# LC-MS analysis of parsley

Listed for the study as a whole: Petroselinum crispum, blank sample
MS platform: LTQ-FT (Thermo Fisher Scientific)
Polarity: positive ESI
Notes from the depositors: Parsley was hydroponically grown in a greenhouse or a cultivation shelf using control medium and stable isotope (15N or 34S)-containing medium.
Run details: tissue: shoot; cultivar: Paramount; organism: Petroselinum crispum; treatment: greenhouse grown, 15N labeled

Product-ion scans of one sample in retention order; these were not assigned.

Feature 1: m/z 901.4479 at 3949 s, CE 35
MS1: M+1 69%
865.415: 4.5
847.343: 6.2
763.304: 3.3
739.276: 100.0
721.401: 11.4
649.447: 14.5
617.309: 7.8

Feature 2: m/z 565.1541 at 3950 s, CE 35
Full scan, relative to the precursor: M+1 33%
547.183: 3.3
433.161: 50.2
403.129: 4.2
271.057: 100.0

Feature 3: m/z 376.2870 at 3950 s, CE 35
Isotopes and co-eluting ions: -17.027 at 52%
366.674: 77.1
362.317: 19.5
359.294: 68.5
349.143: 36.7
345.108: 29.2
341.178: 61.5
335.041: 100.0
334.315: 19.9
330.865: 33.2
321.856: 20.4
317.321: 22.9
315.194: 66.9
300.862: 39.0
293.147: 46.2
281.351: 23.0
275.126: 24.5
273.100: 24.8
265.227: 29.1
260.089: 24.9
248.934: 36.2
245.855: 23.0
214.016: 18.4
195.138: 16.1
188.938: 45.0
188.066: 20.2
182.984: 20.7
151.089: 26.4
145.193: 29.1

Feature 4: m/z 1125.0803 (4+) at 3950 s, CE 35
1893.424: 3.8
1742.844: 5.1
1592.096: 6.8
1536.324: 24.4
1535.443: 100.0
1534.572: 30.7
1486.688: 6.1
1428.825: 6.4
1427.593: 7.6
1379.612: 7.2
1378.867: 21.4
1181.785: 5.0
1045.426: 5.8
1024.090: 10.5
1023.331: 24.6
962.655: 5.8
897.794: 5.6
870.147: 6.3
864.529: 4.2
762.406: 5.4
723.381: 5.3
713.921: 30.5
713.076: 27.2
704.846: 9.0
657.139: 12.4
655.919: 4.7
600.018: 10.4
541.923: 5.2

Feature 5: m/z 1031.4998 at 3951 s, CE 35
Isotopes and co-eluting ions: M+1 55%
956.469: 4.5
902.352: 49.7
901.241: 8.9
870.256: 100.0
869.253: 13.2
852.235: 10.3
794.221: 4.7
780.464: 3.5
754.281: 3.1
740.939: 3.3
740.322: 65.8
739.308: 29.6
592.524: 15.5
591.334: 7.9

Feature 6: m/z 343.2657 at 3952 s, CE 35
325.221: 100.0
314.274: 3.4
307.105: 3.7
240.230: 7.4

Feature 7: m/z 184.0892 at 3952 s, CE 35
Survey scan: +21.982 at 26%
172.090: 3.7
166.038: 100.0
156.004: 3.8
147.932: 55.5
142.968: 13.8
141.899: 6.2
138.025: 3.5
129.959: 8.7
123.953: 3.0
100.007: 4.4

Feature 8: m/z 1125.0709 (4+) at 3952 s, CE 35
1592.837: 3.4
1591.951: 7.6
1536.267: 5.6
1535.320: 100.0
1534.444: 19.8
1503.470: 4.3
1429.462: 3.4
1428.783: 8.1
1427.774: 6.0
1379.685: 20.0
1378.803: 14.3
1312.664: 3.8
1153.403: 4.9
1092.458: 5.6
1061.690: 5.9
1024.587: 7.1
1023.694: 25.9
870.255: 10.6
813.270: 3.5
745.599: 5.4
714.318: 9.3
713.430: 10.2
705.235: 8.6
657.040: 23.6
649.055: 5.7
647.639: 5.5
590.464: 4.6
586.279: 3.5

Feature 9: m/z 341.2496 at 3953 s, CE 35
323.219: 100.0
305.215: 4.2
295.119: 3.4
247.166: 3.4
245.275: 3.0

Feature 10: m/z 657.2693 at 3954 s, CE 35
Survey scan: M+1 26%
648.248: 9.3
640.257: 7.4
639.235: 100.0
638.322: 28.9
629.498: 5.9
622.063: 4.5
620.937: 30.8
616.185: 11.3
613.370: 17.9
607.195: 11.2
599.408: 6.4
597.095: 7.5
595.457: 16.0
576.508: 10.5
567.306: 6.1
561.165: 5.7
557.616: 9.4
553.184: 5.2
511.052: 5.2
509.286: 5.2
493.342: 9.1
489.153: 4.8
465.262: 10.7
427.296: 7.1
349.148: 7.1
321.059: 4.4
299.038: 6.8
238.981: 8.8

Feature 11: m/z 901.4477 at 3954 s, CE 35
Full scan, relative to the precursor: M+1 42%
884.214: 5.5
866.320: 7.7
848.449: 3.3
764.330: 4.1
740.423: 100.0
739.486: 31.0
722.135: 14.1
660.488: 3.8
650.480: 15.0
618.541: 14.6
617.846: 5.9

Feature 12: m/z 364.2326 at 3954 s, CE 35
352.286: 8.6
350.046: 25.9
347.129: 36.8
346.133: 100.0
333.975: 3.9
333.150: 5.9
329.002: 49.9
323.042: 19.1
320.832: 23.4
319.119: 23.5
306.172: 15.7
283.355: 4.8
279.230: 8.8
273.047: 9.6
271.880: 5.3
268.157: 17.6
260.087: 10.8
246.265: 7.0
237.998: 16.0
236.958: 5.1
234.155: 5.1
228.183: 4.4
222.910: 5.1
195.101: 5.1
170.973: 4.4
155.992: 5.2
112.966: 3.4

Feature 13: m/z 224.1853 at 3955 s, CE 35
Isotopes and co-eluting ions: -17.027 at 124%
209.197: 3.3
208.117: 21.5
207.084: 71.9
206.047: 10.4
200.963: 4.9
196.052: 6.2
193.111: 5.8
192.048: 11.5
182.864: 100.0
178.028: 6.3

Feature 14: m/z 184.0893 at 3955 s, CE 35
165.883: 100.0
155.930: 7.2
154.021: 3.5
147.965: 67.9
142.918: 20.3
141.947: 5.5
137.976: 7.4
130.041: 7.7
124.131: 3.2
111.911: 5.1
104.870: 4.5
100.104: 7.9

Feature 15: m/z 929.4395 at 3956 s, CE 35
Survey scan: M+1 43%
893.273: 4.3
875.258: 4.4
809.265: 4.1
791.352: 4.5
767.319: 100.0
749.287: 9.2
677.387: 15.0
645.452: 5.9

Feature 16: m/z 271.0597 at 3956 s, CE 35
253.186: 100.0
243.045: 9.8
235.066: 4.7
230.138: 4.1
229.192: 13.3
227.137: 3.3
225.163: 10.3
214.977: 5.3
213.118: 4.1
211.145: 8.3
203.008: 55.1
197.214: 3.2
193.072: 3.7
171.160: 3.8
157.120: 5.6
155.097: 5.0
153.015: 43.8
144.996: 4.5
143.053: 5.2
135.125: 3.1
118.901: 5.3

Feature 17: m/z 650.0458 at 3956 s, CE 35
632.397: 94.0
631.243: 66.5
617.285: 100.0
605.561: 22.1
603.847: 60.4
599.326: 21.4
596.439: 39.8
570.576: 36.9
564.425: 63.3
563.250: 18.6
561.405: 25.0
549.335: 29.2
505.204: 18.2
499.181: 22.9
470.100: 21.1
463.963: 22.0
434.337: 17.9
417.297: 74.5
416.396: 62.1
389.665: 61.6
341.329: 21.2
323.358: 30.3
305.229: 21.2
270.960: 77.1
269.208: 19.7
263.331: 26.8
255.211: 19.6
204.839: 17.9

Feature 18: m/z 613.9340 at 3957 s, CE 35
596.158: 100.0
595.172: 86.1
578.475: 15.5
572.564: 21.4
570.705: 13.7
567.430: 19.2
555.469: 25.7
539.302: 29.2
525.411: 16.5
523.252: 15.7
509.761: 37.7
484.332: 16.0
483.352: 53.3
481.139: 16.5
465.421: 23.4
457.121: 20.3
455.255: 34.3
449.206: 19.6
442.025: 20.3
426.997: 15.9
417.298: 16.7
395.033: 12.3
381.238: 33.2
351.055: 17.5
303.279: 33.3
284.164: 15.3
254.818: 20.9
206.904: 18.5

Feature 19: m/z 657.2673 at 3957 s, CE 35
639.075: 100.0
621.379: 13.1
612.372: 12.5
610.986: 9.2
599.507: 6.6
594.638: 7.5
585.255: 17.2
583.541: 11.8
575.982: 13.8
571.472: 7.4
525.383: 11.4
524.489: 13.6
441.319: 8.3
415.235: 7.7
411.394: 5.8
397.282: 6.1
395.191: 9.3
391.449: 5.8
355.052: 8.2
337.259: 8.1
307.005: 5.9
297.342: 6.5
293.218: 6.7
276.265: 7.6
230.937: 6.8
224.858: 5.0
221.067: 13.6
197.239: 6.6

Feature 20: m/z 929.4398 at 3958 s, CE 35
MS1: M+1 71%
893.393: 3.9
875.480: 5.0
791.465: 4.0
767.303: 100.0
749.355: 9.8
677.379: 16.3
645.306: 5.7

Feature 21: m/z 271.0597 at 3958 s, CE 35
253.090: 100.0
243.183: 17.4
240.106: 3.7
229.018: 16.3
225.152: 14.4
223.013: 6.9
212.879: 6.3
211.153: 6.3
205.019: 3.2
203.040: 51.2
199.156: 3.2
197.034: 4.5
193.119: 8.3
163.116: 4.3
156.888: 8.8
155.016: 4.5
154.047: 3.3
152.985: 33.5
120.957: 3.4
109.054: 3.3

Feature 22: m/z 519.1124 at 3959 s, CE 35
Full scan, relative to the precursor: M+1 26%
433.030: 22.4
271.109: 100.0

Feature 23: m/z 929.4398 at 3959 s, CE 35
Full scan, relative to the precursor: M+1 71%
894.419: 6.2
876.364: 9.0
768.419: 100.0
767.498: 21.9
750.461: 10.6
678.424: 15.0
660.438: 3.1
646.399: 5.1

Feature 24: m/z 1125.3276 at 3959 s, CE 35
1066.781: 7.2
1062.818: 19.6
1024.558: 25.8
1023.902: 74.9
1015.335: 5.6
993.459: 5.9
963.410: 8.9
920.567: 5.8
813.321: 8.1
806.291: 5.9
793.902: 5.5
762.920: 5.4
736.913: 5.4
714.101: 100.0
706.404: 12.5
705.468: 27.1
704.542: 10.8
681.455: 5.7
657.402: 24.2
656.649: 25.8
639.172: 5.4
624.079: 5.2
612.409: 12.1
600.585: 12.3
591.554: 15.6
525.032: 6.6
522.125: 9.9
487.882: 5.3

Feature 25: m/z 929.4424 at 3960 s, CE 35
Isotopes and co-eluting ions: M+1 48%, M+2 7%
912.324: 3.1
894.432: 5.5
876.318: 6.2
768.350: 100.0
767.519: 26.1
750.396: 11.6
749.426: 3.2
678.267: 15.9
646.339: 5.9

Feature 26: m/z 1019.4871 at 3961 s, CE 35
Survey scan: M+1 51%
1010.025: 4.4
1001.300: 41.8
986.280: 4.2
983.450: 7.6
889.344: 21.9
871.145: 10.8
857.212: 100.0
839.205: 20.4
821.186: 8.6
781.435: 3.4
771.280: 4.5
727.237: 13.3
709.791: 11.5
709.121: 10.9
691.359: 6.6
623.409: 3.2
585.238: 4.5
529.390: 14.9
513.463: 5.4
461.192: 3.1
379.365: 3.9
311.098: 43.9

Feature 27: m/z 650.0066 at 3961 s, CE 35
632.282: 56.4
631.338: 100.0
619.282: 20.2
617.304: 42.5
606.328: 57.1
605.042: 80.9
604.135: 21.0
591.490: 21.5
589.375: 59.5
575.211: 50.5
569.108: 83.5
544.963: 25.8
518.191: 21.8
514.212: 26.3
472.145: 21.7
469.132: 40.1
465.305: 23.3
445.445: 21.5
444.423: 21.1
433.087: 25.2
428.839: 20.3
405.759: 40.4
387.221: 30.9
380.211: 26.9
363.235: 30.2
361.091: 35.9
301.107: 56.3
271.114: 95.8

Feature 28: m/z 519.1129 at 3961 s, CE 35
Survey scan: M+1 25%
501.215: 3.4
475.172: 5.4
433.067: 28.2
271.153: 100.0

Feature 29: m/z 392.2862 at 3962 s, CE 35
378.112: 18.6
376.411: 6.7
374.989: 67.6
374.233: 30.6
348.202: 5.9
343.304: 9.0
341.162: 11.3
332.100: 4.1
320.145: 3.4
283.084: 7.5
279.909: 26.6
279.063: 12.0
261.710: 8.0
261.056: 17.1
259.883: 4.0
251.302: 6.6
238.986: 10.3
235.146: 10.6
231.070: 15.7
211.266: 3.6
201.172: 9.0
167.975: 13.3
166.908: 24.6
155.081: 4.7
151.092: 9.7
150.003: 60.8
148.965: 100.0
137.003: 6.2

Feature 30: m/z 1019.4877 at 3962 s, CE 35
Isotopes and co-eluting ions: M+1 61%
1001.241: 30.3
983.091: 8.1
943.576: 23.4
933.671: 3.7
889.268: 32.8
857.289: 100.0
852.929: 4.6
839.071: 20.3
821.357: 15.5
803.625: 5.7
781.288: 4.9
727.288: 14.9
709.382: 8.9
691.499: 4.4
690.571: 5.6
595.403: 3.0
587.376: 8.1
575.155: 5.1
529.446: 7.2
461.219: 9.7
455.239: 8.5
311.158: 48.1
307.266: 4.9
